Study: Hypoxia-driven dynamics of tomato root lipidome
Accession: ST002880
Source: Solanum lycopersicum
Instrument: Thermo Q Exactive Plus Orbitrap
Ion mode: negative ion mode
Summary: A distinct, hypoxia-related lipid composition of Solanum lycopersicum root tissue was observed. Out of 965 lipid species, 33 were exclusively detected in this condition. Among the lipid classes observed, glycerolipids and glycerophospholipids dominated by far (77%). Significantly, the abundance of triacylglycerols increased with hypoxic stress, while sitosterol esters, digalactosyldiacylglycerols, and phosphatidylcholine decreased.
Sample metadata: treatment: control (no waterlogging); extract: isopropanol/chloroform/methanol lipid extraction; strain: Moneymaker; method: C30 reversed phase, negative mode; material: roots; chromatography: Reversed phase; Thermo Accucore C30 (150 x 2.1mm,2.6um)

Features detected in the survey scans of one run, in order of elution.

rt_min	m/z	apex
5.75	112.9810	8.5e4
5.78	408.3350	8.2e4
5.81	115.9151	2.0e5
5.81	193.9307	1.1e5
5.81	661.3053	8.1e4
5.81	615.3155	8.0e4
5.83	144.9163	1.4e5
5.83	158.9812	1.2e5
5.91	100.9245	6.1e5
5.91	244.8486	2.3e5
5.91	228.8535	1.5e5
5.91	213.9181	1.3e5
5.91	299.2593	6.0e4
5.94	321.8143	8.3e4
5.94	158.9110	6.6e4
5.96	457.3176	1.2e5
5.96	135.9013	6.5e4
5.99	234.8197	9.4e4
5.99	197.8072	8.0e4
5.99	329.8462	7.0e4
6.04	335.9124	1.4e5
6.10	665.3582	1.7e5
6.10	176.9125	1.4e5
6.12	144.8656	1.2e5
6.15	100.9246	6.0e5
6.15	112.9885	9.5e4
6.18	130.9278	4.6e5
6.23	112.9801	9.8e4
6.23	358.8264	8.0e4
6.23	552.3312	7.7e4
6.26	115.9151	2.0e5
6.26	144.9165	1.3e5
6.34	100.9245	6.0e5
6.34	471.3328	2.6e5
6.34	144.9791	1.1e5
6.42	132.8726	5.9e4
6.44	257.9086	2.2e5
6.44	144.9282	1.2e5
6.44	371.8860	1.2e5
6.44	144.9177	1.1e5
6.44	112.9973	6.0e4
6.47	293.8700	3.0e5
6.47	173.9254	2.4e5
6.47	299.2594	1.7e5
6.47	321.8141	1.6e5
6.47	301.9042	1.3e5
6.47	443.8236	1.3e5
6.47	445.8205	1.3e5
6.47	319.8173	1.2e5
6.47	299.7765	1.1e5
6.47	295.8669	8.1e4
6.47	245.8487	6.5e4
6.49	179.8915	1.2e5
6.49	193.0376	9.4e4
6.52	130.9278	5.0e5
6.52	211.0794	2.0e5
6.52	197.8559	1.7e5
6.52	415.8815	1.5e5
6.52	115.8801	1.4e5
6.52	116.9679	1.0e5
6.52	116.8874	6.5e4
6.52	218.8489	5.9e4
6.55	100.9246	6.0e5
6.55	115.9233	1.9e5
6.55	190.9277	1.0e5
6.57	117.9238	2.5e5
6.57	159.0382	1.4e5
6.60	112.9800	1.6e5
6.63	158.9092	1.8e5
6.63	468.1434	6.5e4
6.63	116.9692	6.3e4
6.68	112.9976	7.1e4
6.71	501.3142	1.5e5
6.73	115.8786	1.9e5
6.73	112.9450	1.6e5
6.73	112.9801	1.5e5
6.73	158.9803	1.3e5
6.73	116.8859	9.8e4
6.73	679.3736	9.5e4
6.73	384.1612	6.9e4
6.76	635.4166	6.9e4
6.78	113.0234	2.2e5
6.78	158.9690	1.9e5
6.78	243.0518	7.5e4
6.78	655.1596	6.7e4
6.81	339.2331	6.8e5
6.81	514.1333	5.0e5
6.81	248.9604	2.2e5
6.81	301.2387	1.8e5
6.81	383.2596	1.5e5
6.81	398.1615	1.3e5
6.81	353.1640	1.1e5
6.81	437.2059	1.1e5
6.81	280.8984	1.0e5
6.81	294.9505	9.3e4
6.81	371.1535	8.7e4
6.84	255.2330	3.8e5
6.84	158.9676	2.1e5
6.84	158.9106	2.0e5
6.84	144.9279	9.3e4
6.84	387.2480	9.2e4
6.84	102.9364	7.8e4
6.84	307.9044	7.5e4
6.84	475.3278	6.2e4
6.86	260.9052	8.2e4
6.86	112.9896	7.1e4
6.89	100.9246	6.8e5
6.89	115.9159	1.5e5
6.92	115.9152	2.1e5
6.92	115.9598	2.1e5
6.92	540.1492	1.6e5
6.92	144.9787	1.1e5
6.92	132.9715	6.2e4
6.94	116.9237	1.2e5
6.94	144.9163	1.1e5
6.94	204.9399	6.7e4
7.00	443.8234	9.7e4
7.02	144.9280	1.1e5
7.02	641.4274	6.5e4
7.05	134.9206	3.1e5
7.07	426.1719	6.4e5
7.07	596.3938	1.2e5
7.07	281.2489	1.1e5
7.07	613.3571	9.9e4
7.07	655.1595	8.3e4
7.10	381.1740	5.1e5
7.10	597.1888	6.2e4
7.13	327.2544	9.8e4
7.18	101.9400	2.1e5
7.21	305.8970	8.6e4
7.21	127.0388	7.3e4
7.21	100.9446	6.5e4
7.23	335.9124	1.0e5
7.26	130.9277	4.9e5
7.26	115.9595	1.8e5
7.26	525.3798	1.0e5
7.29	144.9795	1.2e5
7.29	670.4459	8.2e4
7.29	566.3469	7.8e4
7.31	173.9254	2.0e5
7.31	144.9282	1.3e5
7.31	856.5350	1.2e5
7.31	163.9209	7.1e4
7.34	100.9245	6.6e5
7.34	508.3408	6.2e5
7.37	433.3325	1.0e5
7.39	115.9604	2.0e5
7.39	257.9084	1.9e5
7.39	116.9237	1.4e5
7.42	101.9227	1.8e5
7.42	159.0407	1.1e5
7.44	115.9159	1.7e5
7.44	693.3893	5.9e4
7.47	627.4116	1.5e5
7.47	112.9800	1.4e5
7.47	921.4900	6.2e4
7.50	115.9152	2.0e5
7.50	115.8782	1.8e5
7.52	116.8860	1.1e5
7.52	106.9171	1.1e5
7.52	144.9278	1.1e5
7.52	132.8723	6.4e4
7.52	100.8998	6.0e4
7.55	148.9178	2.3e5
7.55	128.9273	2.0e5
7.55	202.8568	1.5e5
7.55	703.5051	9.5e4
7.58	130.9277	5.2e5
7.58	113.0230	2.3e5
7.58	115.9593	2.2e5
7.58	115.9237	2.2e5
7.58	414.1718	2.1e5
7.58	101.9227	2.0e5
7.58	465.3045	2.0e5
7.58	116.9315	1.4e5
7.58	132.9272	7.7e4
7.58	132.9720	7.2e4
7.58	275.8959	6.4e4
7.60	369.1740	2.1e5
7.60	115.9150	2.0e5
7.60	309.2074	1.4e5
7.60	838.5245	5.9e4
7.63	112.9804	1.5e5
7.63	403.3067	1.5e5
7.63	112.9805	1.2e5
7.63	148.9380	1.2e5
7.63	159.9818	7.8e4
7.63	768.4827	7.2e4
7.63	157.9834	6.9e4
7.63	115.9074	6.0e4
7.63	251.1484	5.9e4
7.66	158.9816	2.0e5
7.66	158.9676	1.8e5
7.66	115.9250	9.3e4
7.68	477.2947	7.3e4
7.71	158.9110	1.1e5
7.71	112.9462	9.9e4
7.71	119.9334	5.9e4
7.76	341.2699	7.8e4
7.79	513.3797	1.7e5
